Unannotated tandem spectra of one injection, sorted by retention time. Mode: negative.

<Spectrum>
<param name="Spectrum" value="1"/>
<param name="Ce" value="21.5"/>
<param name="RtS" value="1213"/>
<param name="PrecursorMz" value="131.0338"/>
<mz>85.0643 87.0437 98.9377 99.9244 113.0229 113.9249 131.0339</mz>
<height>8 28 9 31 5 100 12</height>
</Spectrum>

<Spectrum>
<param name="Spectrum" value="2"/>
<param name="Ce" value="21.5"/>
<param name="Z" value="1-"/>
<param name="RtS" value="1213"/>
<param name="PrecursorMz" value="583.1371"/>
<mz>57.9090 68.9099 68.9141 98.9475 100.9322 115.9192 144.0811 144.9223 340.0669 567.1934</mz>
<height>5 100 34 7 11 43 5 44 6 6</height>
</Spectrum>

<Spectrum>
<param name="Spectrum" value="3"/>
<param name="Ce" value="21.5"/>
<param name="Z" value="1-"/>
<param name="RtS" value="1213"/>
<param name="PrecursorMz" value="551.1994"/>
<mz>68.9943 70.9304 112.9843 208.8430</mz>
<height>11 15 100 3</height>
</Spectrum>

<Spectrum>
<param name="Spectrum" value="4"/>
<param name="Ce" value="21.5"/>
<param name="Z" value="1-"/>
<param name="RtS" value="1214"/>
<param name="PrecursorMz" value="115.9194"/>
<mz>99.9244 100.9248 115.9194</mz>
<height>12 1 100</height>
</Spectrum>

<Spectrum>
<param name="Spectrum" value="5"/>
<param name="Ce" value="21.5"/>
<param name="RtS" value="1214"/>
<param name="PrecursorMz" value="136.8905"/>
<mz>66.0772 82.9955 93.0331 136.8906</mz>
<height>1 1 14 100</height>
</Spectrum>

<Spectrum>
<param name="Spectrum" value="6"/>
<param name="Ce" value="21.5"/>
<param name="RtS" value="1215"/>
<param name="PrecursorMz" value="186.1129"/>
<mz>77.0161 112.9843 125.0958 139.8882 142.8971 158.8920 186.1128</mz>
<height>2 3 51 3 11 23 100</height>
</Spectrum>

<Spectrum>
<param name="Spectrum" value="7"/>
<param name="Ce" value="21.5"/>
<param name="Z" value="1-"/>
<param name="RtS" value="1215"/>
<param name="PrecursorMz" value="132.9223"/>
<mz>100.9322 115.9194 116.9198 132.9222</mz>
<height>9 100 4 20</height>
</Spectrum>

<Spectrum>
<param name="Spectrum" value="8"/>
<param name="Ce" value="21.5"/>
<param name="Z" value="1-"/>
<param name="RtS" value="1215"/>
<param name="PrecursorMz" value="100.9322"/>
<mz>99.9244 100.9247 100.9322 100.9649</mz>
<height>24 23 100 1</height>
</Spectrum>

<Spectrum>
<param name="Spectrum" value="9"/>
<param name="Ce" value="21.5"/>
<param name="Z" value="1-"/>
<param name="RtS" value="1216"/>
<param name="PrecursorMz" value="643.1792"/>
<mz>100.9322 115.9194 158.9745</mz>
<height>16 49 100</height>
</Spectrum>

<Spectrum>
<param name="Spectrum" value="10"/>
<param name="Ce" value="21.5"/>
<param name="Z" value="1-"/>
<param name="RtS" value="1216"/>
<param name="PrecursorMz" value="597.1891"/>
<mz>100.9323 112.9841 115.9192 145.0728 158.9746 253.7182 400.1288</mz>
<height>18 13 37 3 100 3 3</height>
</Spectrum>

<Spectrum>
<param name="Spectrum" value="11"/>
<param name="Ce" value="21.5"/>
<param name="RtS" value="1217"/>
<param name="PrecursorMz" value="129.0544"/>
<mz>71.0527 71.0568 71.0601 72.0221 84.9372 85.0278 93.9004 99.9243 101.0229 129.0542</mz>
<height>60 29 20 13 21 50 14 100 34 23</height>
</Spectrum>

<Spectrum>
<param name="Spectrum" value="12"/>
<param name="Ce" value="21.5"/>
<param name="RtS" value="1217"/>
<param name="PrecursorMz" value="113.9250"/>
<mz>59.0487 68.9943 69.9976 97.9298 113.9249</mz>
<height>1 39 36 12 100</height>
</Spectrum>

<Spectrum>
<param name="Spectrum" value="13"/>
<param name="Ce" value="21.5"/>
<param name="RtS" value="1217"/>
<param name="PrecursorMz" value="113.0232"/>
<mz>68.9943</mz>
<height>100</height>
</Spectrum>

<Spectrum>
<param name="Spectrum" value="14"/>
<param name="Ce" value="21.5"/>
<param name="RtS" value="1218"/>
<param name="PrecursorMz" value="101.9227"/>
<mz>99.9244 101.9227</mz>
<height>93 100</height>
</Spectrum>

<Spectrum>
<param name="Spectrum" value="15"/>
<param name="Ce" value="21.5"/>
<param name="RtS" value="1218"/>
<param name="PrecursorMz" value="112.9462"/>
<mz>68.9943</mz>
<height>100</height>
</Spectrum>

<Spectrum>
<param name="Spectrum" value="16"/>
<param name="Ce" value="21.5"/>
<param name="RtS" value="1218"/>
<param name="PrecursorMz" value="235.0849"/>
<mz>56.9290 71.0493 71.0543 71.0579 71.0611 90.9321 102.9321 103.9190 128.9844 145.0155 146.9586 173.0112 178.0399 202.9391 225.0647</mz>
<height>16 26 59 34 19 66 30 25 25 100 63 39 26 40 18</height>
</Spectrum>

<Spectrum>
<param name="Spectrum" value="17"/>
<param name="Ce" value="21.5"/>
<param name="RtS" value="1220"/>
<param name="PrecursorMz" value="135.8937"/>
<mz>93.0329 102.9211 122.9843 135.8936</mz>
<height>7 4 4 100</height>
</Spectrum>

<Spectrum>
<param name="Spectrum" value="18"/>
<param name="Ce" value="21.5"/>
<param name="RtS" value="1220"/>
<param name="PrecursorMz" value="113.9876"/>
<mz>59.0488 68.9943 69.9976 97.9298 113.9877</mz>
<height>4 100 87 26 19</height>
</Spectrum>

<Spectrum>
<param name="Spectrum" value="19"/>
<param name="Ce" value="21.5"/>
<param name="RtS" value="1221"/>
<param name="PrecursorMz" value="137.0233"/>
<mz>56.9927 70.9093 93.0331 108.0201 137.0234</mz>
<height>9 50 100 19 97</height>
</Spectrum>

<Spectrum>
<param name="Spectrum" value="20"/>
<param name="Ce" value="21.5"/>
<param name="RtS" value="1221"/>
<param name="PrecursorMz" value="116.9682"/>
<mz>70.8947 99.9244 100.9246 116.9647</mz>
<height>7 100 15 5</height>
</Spectrum>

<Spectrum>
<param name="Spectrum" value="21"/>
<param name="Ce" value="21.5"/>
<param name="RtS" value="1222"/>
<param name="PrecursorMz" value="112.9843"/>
<mz>68.9942 112.9842</mz>
<height>100 9</height>
</Spectrum>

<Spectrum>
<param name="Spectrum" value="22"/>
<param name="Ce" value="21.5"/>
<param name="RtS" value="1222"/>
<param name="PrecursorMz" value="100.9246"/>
<mz>99.9244 100.9013 100.9247 100.9322 100.9669</mz>
<height>29 1 28 100 1</height>
</Spectrum>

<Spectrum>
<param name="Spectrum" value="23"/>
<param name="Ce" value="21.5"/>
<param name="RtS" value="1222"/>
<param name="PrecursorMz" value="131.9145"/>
<mz>99.9244 100.9322 115.9194</mz>
<height>7 6 100</height>
</Spectrum>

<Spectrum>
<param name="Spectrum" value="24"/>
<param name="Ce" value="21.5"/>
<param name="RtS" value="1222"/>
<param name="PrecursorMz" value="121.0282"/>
<mz>94.0285 121.0282</mz>
<height>4 100</height>
</Spectrum>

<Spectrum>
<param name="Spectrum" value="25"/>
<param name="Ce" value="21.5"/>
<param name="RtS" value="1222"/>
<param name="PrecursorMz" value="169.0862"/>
<mz>52.0785 71.0486 90.8900 97.0644 101.8514 110.8527 125.0593 125.0958 141.0909 169.0864</mz>
<height>4 8 5 14 5 5 12 100 6 42</height>
</Spectrum>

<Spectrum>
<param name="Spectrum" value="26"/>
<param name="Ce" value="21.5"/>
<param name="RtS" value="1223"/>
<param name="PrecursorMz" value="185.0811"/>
<mz>52.9956 70.9142 71.0517 71.0564 71.0596 99.9242 123.0797 125.0958 140.8990 141.0913 156.8940 167.0694 185.0806</mz>
<height>5 6 14 14 11 12 8 20 79 44 100 6 47</height>
</Spectrum>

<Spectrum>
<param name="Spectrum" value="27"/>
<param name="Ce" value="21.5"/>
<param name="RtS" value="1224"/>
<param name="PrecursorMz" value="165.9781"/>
<mz>61.9061 114.0144 126.1296 165.9781</mz>
<height>2 2 2 100</height>
</Spectrum>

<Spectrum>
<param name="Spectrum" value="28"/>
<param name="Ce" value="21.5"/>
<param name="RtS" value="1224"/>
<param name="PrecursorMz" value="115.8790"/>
<mz>99.9244 115.8796</mz>
<height>100 5</height>
</Spectrum>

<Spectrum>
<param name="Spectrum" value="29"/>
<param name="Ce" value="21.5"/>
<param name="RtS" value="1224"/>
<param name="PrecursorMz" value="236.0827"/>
<mz>58.0398 71.0266 76.0720 91.9301 103.9189 174.0090 176.0246 178.0401 203.9409 204.9398 236.0830</mz>
<height>7 8 7 22 33 37 87 100 15 22 25</height>
</Spectrum>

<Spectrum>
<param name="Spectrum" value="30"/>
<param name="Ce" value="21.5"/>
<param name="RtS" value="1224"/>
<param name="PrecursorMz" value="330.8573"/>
<mz>54.0824 64.9569 71.9491 89.0345 93.9735 97.0863 119.9118 137.0740 156.8942 185.0567 239.8183 240.8253</mz>
<height>3 4 3 3 4 4 3 3 5 4 4 100</height>
</Spectrum>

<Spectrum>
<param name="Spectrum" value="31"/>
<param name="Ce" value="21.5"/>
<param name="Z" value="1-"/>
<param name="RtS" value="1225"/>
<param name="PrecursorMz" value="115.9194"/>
<mz>99.9244 115.9194</mz>
<height>12 100</height>
</Spectrum>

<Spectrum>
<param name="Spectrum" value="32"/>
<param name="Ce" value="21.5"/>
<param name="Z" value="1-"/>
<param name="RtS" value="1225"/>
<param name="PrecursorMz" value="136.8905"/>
<mz>93.0331 93.0440 118.1014 136.8905</mz>
<height>17 2 1 100</height>
</Spectrum>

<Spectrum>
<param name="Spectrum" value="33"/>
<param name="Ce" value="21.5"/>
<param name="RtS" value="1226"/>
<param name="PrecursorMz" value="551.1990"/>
<mz>68.9942 112.9842</mz>
<height>9 100</height>
</Spectrum>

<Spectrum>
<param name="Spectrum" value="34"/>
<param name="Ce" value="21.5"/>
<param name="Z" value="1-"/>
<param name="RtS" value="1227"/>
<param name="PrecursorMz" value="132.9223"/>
<mz>100.9322 115.9194 116.9196 132.9223</mz>
<height>9 100 5 20</height>
</Spectrum>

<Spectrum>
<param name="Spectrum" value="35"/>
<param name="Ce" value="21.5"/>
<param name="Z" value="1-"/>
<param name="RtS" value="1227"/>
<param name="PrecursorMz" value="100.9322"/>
<mz>83.9291 100.9322</mz>
<height>1 100</height>
</Spectrum>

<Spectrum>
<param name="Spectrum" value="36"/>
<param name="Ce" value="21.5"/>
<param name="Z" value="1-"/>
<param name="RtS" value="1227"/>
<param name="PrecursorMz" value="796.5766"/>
<mz>100.9322 115.9194 158.9745</mz>
<height>15 41 100</height>
</Spectrum>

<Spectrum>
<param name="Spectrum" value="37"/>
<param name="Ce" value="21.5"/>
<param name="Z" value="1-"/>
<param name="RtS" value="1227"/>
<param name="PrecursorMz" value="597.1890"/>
<mz>100.9322 112.9840 115.9194 158.9745</mz>
<height>22 12 47 100</height>
</Spectrum>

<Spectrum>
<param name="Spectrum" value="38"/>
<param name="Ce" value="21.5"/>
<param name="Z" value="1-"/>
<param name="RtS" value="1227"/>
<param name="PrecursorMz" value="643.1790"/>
<mz>100.9322 115.9194 158.9745</mz>
<height>22 45 100</height>
</Spectrum>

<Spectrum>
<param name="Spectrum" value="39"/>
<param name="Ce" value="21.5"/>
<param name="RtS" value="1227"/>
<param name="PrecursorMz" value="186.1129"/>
<mz>71.0026 99.9245 125.0959 139.8886 140.8998 141.9048 142.8976 158.8923 186.1128</mz>
<height>15 5 62 5 3 3 16 20 100</height>
</Spectrum>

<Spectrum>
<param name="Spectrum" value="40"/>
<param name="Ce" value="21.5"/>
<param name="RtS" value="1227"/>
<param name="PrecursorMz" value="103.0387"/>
<mz>57.0331 59.0488 99.9246 100.9244 103.0388</mz>
<height>100 18 23 41 33</height>
</Spectrum>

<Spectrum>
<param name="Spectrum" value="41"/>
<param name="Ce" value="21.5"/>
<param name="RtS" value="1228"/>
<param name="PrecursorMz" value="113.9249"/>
<mz>57.0331 59.0487 68.9943 69.9976 97.9299 113.9249</mz>
<height>1 1 37 34 12 100</height>
</Spectrum>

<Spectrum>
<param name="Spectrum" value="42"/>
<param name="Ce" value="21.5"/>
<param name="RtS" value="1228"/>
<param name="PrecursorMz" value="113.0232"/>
<mz>68.9943</mz>
<height>100</height>
</Spectrum>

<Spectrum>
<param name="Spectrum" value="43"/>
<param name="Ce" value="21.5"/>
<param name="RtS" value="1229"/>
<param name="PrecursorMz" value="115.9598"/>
<mz>99.9244 115.9615</mz>
<height>100 5</height>
</Spectrum>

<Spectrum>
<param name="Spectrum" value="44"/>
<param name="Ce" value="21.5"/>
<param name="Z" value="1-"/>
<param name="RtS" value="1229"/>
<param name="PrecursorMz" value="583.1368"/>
<mz>53.0128 70.0875 98.9475 100.9323 108.9539 115.9194 117.9717 144.9225 334.0821 373.2734 413.4044 501.1024</mz>
<height>8 54 11 30 6 74 7 100 8 7 7 7</height>
</Spectrum>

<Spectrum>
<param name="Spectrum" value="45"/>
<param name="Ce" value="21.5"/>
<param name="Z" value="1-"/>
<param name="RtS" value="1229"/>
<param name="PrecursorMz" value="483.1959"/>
<mz>100.9322 112.9847 115.9195 158.9746 310.0801 389.7418</mz>
<height>23 7 41 100 6 6</height>
</Spectrum>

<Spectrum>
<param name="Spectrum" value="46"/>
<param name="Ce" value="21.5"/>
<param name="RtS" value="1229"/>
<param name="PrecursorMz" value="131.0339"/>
<mz>71.0495 71.0546 71.0584 71.0616 85.0643 87.0438 98.9379 99.9244 113.9249 131.0340</mz>
<height>3 12 6 4 5 18 6 31 100 6</height>
</Spectrum>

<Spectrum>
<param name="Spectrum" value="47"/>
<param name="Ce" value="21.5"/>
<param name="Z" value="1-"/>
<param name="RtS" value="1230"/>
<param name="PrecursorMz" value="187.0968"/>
<mz>88.1172 99.9246 101.0890 125.0959 126.0992 142.8974 143.8977 158.8920 159.8928 187.0971</mz>
<height>2 3 2 55 4 13 14 22 23 100</height>
</Spectrum>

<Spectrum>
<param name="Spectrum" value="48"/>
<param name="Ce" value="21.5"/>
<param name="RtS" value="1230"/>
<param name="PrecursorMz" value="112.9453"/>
<mz>68.9943</mz>
<height>100</height>
</Spectrum>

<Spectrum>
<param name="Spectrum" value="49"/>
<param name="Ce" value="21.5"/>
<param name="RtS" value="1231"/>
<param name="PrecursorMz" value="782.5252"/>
<mz>69.9262 72.9062 100.9321 112.9839 115.9194 123.0152 144.9225 144.9589 413.8114</mz>
<height>39 4 27 5 76 4 100 12 4</height>
</Spectrum>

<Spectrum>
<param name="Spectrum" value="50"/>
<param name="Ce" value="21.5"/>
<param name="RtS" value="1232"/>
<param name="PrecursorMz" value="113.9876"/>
<mz>59.0487 68.9942 69.9976 97.9299 113.9874</mz>
<height>4 100 89 36 15</height>
</Spectrum>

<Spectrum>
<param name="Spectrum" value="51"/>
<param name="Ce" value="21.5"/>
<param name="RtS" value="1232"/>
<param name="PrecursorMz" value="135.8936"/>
<mz>59.7835 70.3593 91.6891 92.3400 93.0334 125.3942 135.8936</mz>
<height>4 32 4 4 5 4 100</height>
</Spectrum>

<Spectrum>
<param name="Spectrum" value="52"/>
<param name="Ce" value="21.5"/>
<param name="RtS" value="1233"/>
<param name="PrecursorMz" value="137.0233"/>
<mz>53.0018 53.0728 80.9755 93.0331 93.0443 101.8956 137.0234</mz>
<height>9 8 8 93 14 8 100</height>
</Spectrum>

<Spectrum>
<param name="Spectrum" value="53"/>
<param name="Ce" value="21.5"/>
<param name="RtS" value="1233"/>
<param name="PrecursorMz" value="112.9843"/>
<mz>68.9943 112.9843</mz>
<height>100 9</height>
</Spectrum>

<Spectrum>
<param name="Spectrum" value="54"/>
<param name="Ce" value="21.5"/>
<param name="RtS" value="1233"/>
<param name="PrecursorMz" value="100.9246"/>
<mz>99.9244 100.8993 100.9246 100.9322 100.9675</mz>
<height>27 1 26 100 1</height>
</Spectrum>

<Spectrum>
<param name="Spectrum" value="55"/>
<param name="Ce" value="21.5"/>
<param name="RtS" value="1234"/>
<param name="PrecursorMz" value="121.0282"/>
<mz>94.0282 121.0283</mz>
<height>5 100</height>
</Spectrum>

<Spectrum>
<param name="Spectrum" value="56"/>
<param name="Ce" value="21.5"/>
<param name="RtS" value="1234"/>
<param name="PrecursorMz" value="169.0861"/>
<mz>50.9218 69.0332 71.0486 97.0644 109.8632 125.0591 125.0959 139.0576 169.0859</mz>
<height>4 4 8 9 5 6 100 4 51</height>
</Spectrum>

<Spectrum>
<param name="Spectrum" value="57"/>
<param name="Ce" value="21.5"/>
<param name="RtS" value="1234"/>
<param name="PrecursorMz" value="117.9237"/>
<mz>99.9244 100.9245 101.9227 117.9273</mz>
<height>63 10 3 100</height>
</Spectrum>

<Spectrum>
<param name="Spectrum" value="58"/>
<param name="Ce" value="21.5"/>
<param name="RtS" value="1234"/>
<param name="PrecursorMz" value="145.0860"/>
<mz>99.9244 100.9322 101.9325 115.9194 116.9194 116.9272</mz>
<height>4 72 7 100 9 4</height>
</Spectrum>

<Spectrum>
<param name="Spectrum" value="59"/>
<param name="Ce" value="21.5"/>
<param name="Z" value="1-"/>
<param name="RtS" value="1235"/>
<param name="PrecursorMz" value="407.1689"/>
<mz>68.9941 112.9843 140.0749 164.2116 270.7401 310.8703</mz>
<height>6 100 7 6 7 6</height>
</Spectrum>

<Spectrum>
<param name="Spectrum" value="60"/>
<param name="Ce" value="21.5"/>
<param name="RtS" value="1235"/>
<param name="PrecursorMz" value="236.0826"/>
<mz>51.9488 90.9325 91.9299 103.9189 107.9246 174.0089 176.0251 178.0402 203.9411 204.9397 236.0835</mz>
<height>7 7 26 19 9 36 64 100 21 19 19</height>
</Spectrum>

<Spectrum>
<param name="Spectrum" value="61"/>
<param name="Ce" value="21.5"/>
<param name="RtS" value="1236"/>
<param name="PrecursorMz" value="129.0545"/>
<mz>70.9086 70.9124 85.0280 89.1173 99.9241 101.0232 129.0544</mz>
<height>71 19 48 12 100 22 31</height>
</Spectrum>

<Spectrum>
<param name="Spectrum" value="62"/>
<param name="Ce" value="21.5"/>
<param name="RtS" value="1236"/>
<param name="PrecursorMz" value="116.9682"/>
<mz>73.0280 99.9243 100.9245 116.9697</mz>
<height>5 100 13 6</height>
</Spectrum>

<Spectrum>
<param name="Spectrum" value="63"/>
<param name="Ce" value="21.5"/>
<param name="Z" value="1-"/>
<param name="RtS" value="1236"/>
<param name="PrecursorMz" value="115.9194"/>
<mz>70.4368 99.9244 115.9194</mz>
<height>2 12 100</height>
</Spectrum>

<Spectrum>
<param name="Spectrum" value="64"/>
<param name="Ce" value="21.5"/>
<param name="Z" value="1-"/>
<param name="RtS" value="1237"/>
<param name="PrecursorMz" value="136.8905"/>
<mz>57.0282 93.0331 136.8906</mz>
<height>1 13 100</height>
</Spectrum>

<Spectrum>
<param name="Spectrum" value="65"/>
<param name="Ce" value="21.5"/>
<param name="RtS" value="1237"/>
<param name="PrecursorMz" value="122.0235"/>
<mz>69.0393 94.0284 95.0123 122.0235</mz>
<height>7 27 8 100</height>
</Spectrum>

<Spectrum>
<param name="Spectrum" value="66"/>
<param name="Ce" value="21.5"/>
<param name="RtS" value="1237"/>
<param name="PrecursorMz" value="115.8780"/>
<mz>70.8939 99.9244 115.8814</mz>
<height>5 100 5</height>
</Spectrum>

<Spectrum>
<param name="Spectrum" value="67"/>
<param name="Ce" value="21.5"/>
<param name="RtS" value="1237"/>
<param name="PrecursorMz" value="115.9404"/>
<mz>99.9243</mz>
<height>100</height>
</Spectrum>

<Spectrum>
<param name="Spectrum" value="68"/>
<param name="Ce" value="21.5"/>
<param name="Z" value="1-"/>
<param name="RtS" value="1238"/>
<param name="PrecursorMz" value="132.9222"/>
<mz>100.9322 115.9194 116.9196 132.9222</mz>
<height>10 100 4 20</height>
</Spectrum>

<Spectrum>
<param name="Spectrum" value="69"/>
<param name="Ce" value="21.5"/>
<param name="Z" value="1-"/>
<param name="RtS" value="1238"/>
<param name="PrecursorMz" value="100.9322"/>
<mz>99.9243 100.8980 100.9246 100.9322 100.9631</mz>
<height>23 1 24 100 1</height>
</Spectrum>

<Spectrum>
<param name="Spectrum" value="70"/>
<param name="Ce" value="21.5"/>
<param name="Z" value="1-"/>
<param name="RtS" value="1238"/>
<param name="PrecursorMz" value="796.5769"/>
<mz>100.9322 115.9194 158.9745</mz>
<height>14 42 100</height>
</Spectrum>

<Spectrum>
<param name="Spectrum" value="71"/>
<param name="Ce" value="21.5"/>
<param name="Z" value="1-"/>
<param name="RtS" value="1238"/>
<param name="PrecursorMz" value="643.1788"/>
<mz>100.9322 115.9193 158.9744 617.6158</mz>
<height>26 53 100 3</height>
</Spectrum>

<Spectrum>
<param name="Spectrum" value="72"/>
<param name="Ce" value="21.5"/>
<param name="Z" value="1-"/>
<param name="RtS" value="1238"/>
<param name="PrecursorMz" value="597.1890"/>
<mz>70.9281 70.9323 100.9322 112.9844 115.9194 158.9745</mz>
<height>4 7 23 14 56 100</height>
</Spectrum>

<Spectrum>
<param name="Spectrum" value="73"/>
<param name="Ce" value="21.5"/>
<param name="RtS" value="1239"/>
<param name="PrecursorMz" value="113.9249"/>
<mz>59.0487 68.9942 69.9976 97.9298 113.9249</mz>
<height>1 39 35 12 100</height>
</Spectrum>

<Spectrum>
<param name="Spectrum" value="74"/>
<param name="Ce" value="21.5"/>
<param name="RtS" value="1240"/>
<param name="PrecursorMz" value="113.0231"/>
<mz>68.9942</mz>
<height>100</height>
</Spectrum>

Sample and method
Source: Solanum lycopersicum
Instrument: Thermo Q Exactive Plus Orbitrap
Study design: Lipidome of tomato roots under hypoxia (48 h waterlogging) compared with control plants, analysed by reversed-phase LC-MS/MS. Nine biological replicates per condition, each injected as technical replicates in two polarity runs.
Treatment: control (no waterlogging)
Method: C30 reversed phase, negative mode
Extract: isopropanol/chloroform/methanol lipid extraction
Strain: Moneymaker
Material: roots
Title: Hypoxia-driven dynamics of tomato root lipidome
